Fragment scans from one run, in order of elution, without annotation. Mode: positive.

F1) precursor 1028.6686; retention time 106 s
s, 30-100%	1028.6581
m, 5-30%	496.3412	522.3508	544.3336	1013.6318	1017.6848
w, 0-5%	104.1086	184.0729	459.2547	518.3132	518.3542	519.3288	523.3616	524.3622	525.3694	532.3404	544.3892	545.3249	545.3501	547.3669	548.3505	613.4556	801.9873	802.0243	802.5080	865.4081	968.4523	968.5415	991.6664	991.7018	992.6829	1013.6655	1014.6953	1015.6666	1018.6723	1018.7082

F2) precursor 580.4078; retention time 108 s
s, 30-100%	522.3554
m, 5-30%	184.0737	504.3453	580.4084
w, 0-5%	104.1076

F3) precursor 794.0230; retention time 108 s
s, 30-100%	522.3553	544.3369
m, 5-30%	485.2648	523.3576	545.3403	794.0154
w, 0-5%	104.1070	184.0733	504.3449

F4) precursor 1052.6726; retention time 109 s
s, 30-100%	544.3380	1039.6769	1052.6833
m, 5-30%	518.3216	522.3543	523.3623	1040.6711
w, 0-5%	104.1078	485.2572	485.2741	496.3465	524.3718	529.3734	545.3487	546.3511	562.3262	1043.6906	1044.6858	1044.7220	1050.7556

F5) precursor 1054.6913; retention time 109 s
s, 30-100%	1043.7058	1054.6915
m, 5-30%	522.3545	544.3390	1044.7018
w, 0-5%	523.3613	533.3467	545.3438

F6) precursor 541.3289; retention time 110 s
s, 30-100%	541.3299
m, 5-30%	104.1079	504.3456
w, 0-5%	86.0978	162.9456	184.0736	219.1742	240.1022	321.2112	339.2855	441.2056	445.1975	457.2048	483.3564	501.2344	502.7964	504.2764	505.3373	511.7919	512.3095	522.3585	523.3580	539.6066

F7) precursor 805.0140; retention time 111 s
s, 30-100%	544.3386
m, 5-30%	485.2652	545.3427	805.0088

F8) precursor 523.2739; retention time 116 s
s, 30-100%	184.0729	505.3481
m, 5-30%	104.1074	105.1104	185.0761	340.2943
w, 0-5%	59.0626	86.0976	124.9999	446.2741	521.6954

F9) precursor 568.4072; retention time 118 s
s, 30-100%	510.3554
m, 5-30%	184.0733	492.3426	568.4085
w, 0-5%	104.1074

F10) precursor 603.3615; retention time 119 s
s, 30-100%	325.2132	603.3597
m, 5-30%	184.0736	301.1402	325.3557	532.3345	543.2499	544.2679	544.3217	545.3502
w, 0-5%	101.1115	185.0742	323.1660	451.2130	518.3259	543.2247	545.3214	547.3452	547.3832

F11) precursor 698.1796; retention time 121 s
s, 30-100%	638.1531	698.1782
m, 5-30%	521.1443	580.3613	594.1682	656.1703
w, 0-5%	184.0708	532.3370	533.2188	579.1482	593.1631

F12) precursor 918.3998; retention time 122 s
s, 30-100%	510.3561	638.1580	918.3970
m, 5-30%	504.3397	532.3357	616.1697
w, 0-5%	104.1043	104.1142	105.1116	473.2589	492.3351	516.3632	521.1494	531.2751	533.3390	533.3591	544.3262	570.3502	594.1664	594.1978	613.8748	616.1476	617.1780	617.1898	656.1716	711.2377	726.4155	753.4243	856.5372	883.5274	888.5689	897.5486	900.5046

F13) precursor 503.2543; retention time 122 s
s, 30-100%	447.1949	503.2577
m, 5-30%	227.0472	313.1211	435.1652
w, 0-5%	59.0628	83.0479	88.1107	104.0989	119.0838	133.0652	133.1076	171.1154	175.0162	183.0441	229.0007	231.0695	231.0867	257.0585	257.0727	283.1120	362.2812	369.1774	379.0994	391.1254	436.3570	447.2238	459.1711	460.2666	486.2917	486.3426	486.3643	486.4001

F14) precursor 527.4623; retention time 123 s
s, 30-100%	133.0858	327.2026	328.2061	510.4093
m, 5-30%	89.0607	134.0893	177.1116	178.1147	510.1896
w, 0-5%	90.0637	221.1398	222.1440	239.1480	283.1762	284.1783	454.1274	525.7636

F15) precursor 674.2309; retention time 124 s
s, 30-100%	614.1807	616.1775	674.2248
m, 5-30%	144.1115	184.0733	614.3238
w, 0-5%	143.1161	143.1545	509.1700	555.1676	612.2735

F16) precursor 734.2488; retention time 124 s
s, 30-100%	616.1772
m, 5-30%	674.2320	734.2530
w, 0-5%	630.3099

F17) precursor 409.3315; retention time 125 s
s, 30-100%	409.3311
m, 5-30%	57.0716	85.1008	149.0220	150.0288	151.0760	163.0771	165.0891	177.0928	179.1045	191.1047	193.1195	233.1552	251.1629	279.1902	307.2270	338.2478	373.3018	391.3247	392.2959
w, 0-5%	71.0878	119.0847	135.0774	149.0614	195.1200	201.1404	215.1458	219.1426	237.1364	247.1631	251.1844	265.1784	289.2173	293.2135	355.2916	392.2176

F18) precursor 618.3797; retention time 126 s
s, 30-100%	88.1130	618.3756
m, 5-30%	531.2685
w, 0-5%	119.0857	616.4024

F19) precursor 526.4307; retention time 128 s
s, 30-100%	327.2006	509.1853	526.4274
m, 5-30%	133.0855	184.0719	453.1208	509.4008
w, 0-5%	89.0601	177.1104	185.0750	186.0776	221.1368	223.0506	239.1482	283.1747	309.1844	397.0622	508.3667

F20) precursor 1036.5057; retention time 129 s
s, 30-100%	531.2736	548.2998	1036.5122
m, 5-30%	397.1995
w, 0-5%	119.0857	411.1816

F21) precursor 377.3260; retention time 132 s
s, 30-100%	295.1918
m, 5-30%	147.0187	195.1216	321.0298	377.3228
w, 0-5%	89.0613	133.0868	165.0307	175.0188	217.0587	241.0654	261.0354	313.1945	336.2169

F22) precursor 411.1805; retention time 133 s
s, 30-100%	133.0647	411.1799
m, 5-30%	243.0965	277.1088	296.1828	310.1678	351.2263	393.3061
w, 0-5%	105.0719	111.0479	135.0861	177.1078	195.1743	213.0971	215.1066	254.1066	261.1063	261.1313	304.6971	327.0821	351.1959	369.1168	370.1805	394.2584

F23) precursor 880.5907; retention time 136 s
s, 30-100%	531.2715	548.3004	820.5630	880.5804
m, 5-30%	333.3023	350.3264	397.1981	411.1801	546.3565	624.3404
w, 0-5%	119.0842	151.0968	487.2737	547.3557	548.3663	623.1885	623.3360	818.5625	819.5656

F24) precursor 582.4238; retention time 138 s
s, 30-100%	524.3712
m, 5-30%	184.0727	506.3601	582.4249

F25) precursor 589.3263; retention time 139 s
s, 30-100%	589.3265
m, 5-30%	59.0627
w, 0-5%	311.2545	531.2676	546.3572	587.4543

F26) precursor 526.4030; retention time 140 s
s, 30-100%	184.0731	185.0760	186.0772	508.3658
m, 5-30%	104.1077	105.1112	124.9997	343.3121	524.7037
w, 0-5%	86.0976	106.1128	342.3073	449.2928	506.3564

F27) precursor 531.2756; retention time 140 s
s, 30-100%	119.0852	531.2733
m, 5-30%	133.0642	263.1271	397.2015	411.1812	472.3097
w, 0-5%	104.1053	235.1477	237.1648	243.1020	279.1222	307.1194	342.3010	428.2810	471.3031

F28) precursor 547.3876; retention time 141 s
s, 30-100%	488.2839
m, 5-30%	104.1074	146.9810	342.3091	487.2800
w, 0-5%	105.1100	341.3067	545.6147

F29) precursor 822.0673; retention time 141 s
s, 30-100%	546.3539	547.3585	822.0727
m, 5-30%	104.1073	487.2740	500.2270	524.3734	554.3328	554.3524	554.8287	554.8503	565.3279	573.3741	659.2040	682.4584	682.4907	682.9363	682.9812	737.4278	738.4035
w, 0-5%	513.2947	548.3609	704.2239	737.4515

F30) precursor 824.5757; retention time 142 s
s, 30-100%	546.3527	824.5720
m, 5-30%	465.2358	487.2815	568.3349

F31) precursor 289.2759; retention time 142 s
s, 30-100%	227.1911	254.2161
m, 5-30%	107.0712	107.0880	170.0421	191.1737	194.1229	222.7951	222.9088	236.2086	271.2390	272.2232
w, 0-5%	81.0671	136.0902

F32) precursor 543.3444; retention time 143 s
s, 30-100%	543.3450
m, 5-30%	104.1070	506.3602
w, 0-5%	162.9469	184.0735	240.1017	316.9514	323.2275	329.2079	330.2130	341.3044	447.2130	447.2841	459.2118	484.2534	503.2424	504.8033	506.2942	507.3482	507.3692	513.8097	526.4362	541.6127

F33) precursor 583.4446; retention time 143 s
s, 30-100%	525.3748
m, 5-30%	184.0721	507.3636	524.3723

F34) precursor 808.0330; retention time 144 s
s, 30-100%	546.3529
m, 5-30%	487.2788	547.3570	808.0371

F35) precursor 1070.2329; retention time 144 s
s, 30-100%	546.3528	547.3558	1070.2203
m, 5-30%	487.2771	488.2800

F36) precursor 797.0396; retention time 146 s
s, 30-100%	524.3705	546.3530
m, 5-30%	487.2779	525.3743	547.3553	797.0395
w, 0-5%	104.1072	184.0715	506.3601

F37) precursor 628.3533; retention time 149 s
s, 30-100%	487.2773	546.3539	628.3530
m, 5-30%	415.2539	465.2359	568.3358	611.4737
w, 0-5%	104.1070	133.0856

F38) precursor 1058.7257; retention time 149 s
s, 30-100%	1047.7389	1058.7222
m, 5-30%	524.3731	546.3550	1048.7411
w, 0-5%	525.3734

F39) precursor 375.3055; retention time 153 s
s, 30-100%	357.3027	375.3098
m, 5-30%	57.0766	315.2284	358.2643
w, 0-5%	97.0778	109.0971	137.0850

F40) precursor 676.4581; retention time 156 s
s, 30-100%	616.1765
m, 5-30%	184.0716	676.4548
w, 0-5%	557.1639

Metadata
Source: Mus musculus
Study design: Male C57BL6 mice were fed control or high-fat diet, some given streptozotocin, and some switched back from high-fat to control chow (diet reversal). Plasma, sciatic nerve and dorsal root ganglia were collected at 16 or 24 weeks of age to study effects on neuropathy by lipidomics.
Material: plasma
Treatment: control diet
Time: 16 weeks of age
Strain: C57BL/6
Project: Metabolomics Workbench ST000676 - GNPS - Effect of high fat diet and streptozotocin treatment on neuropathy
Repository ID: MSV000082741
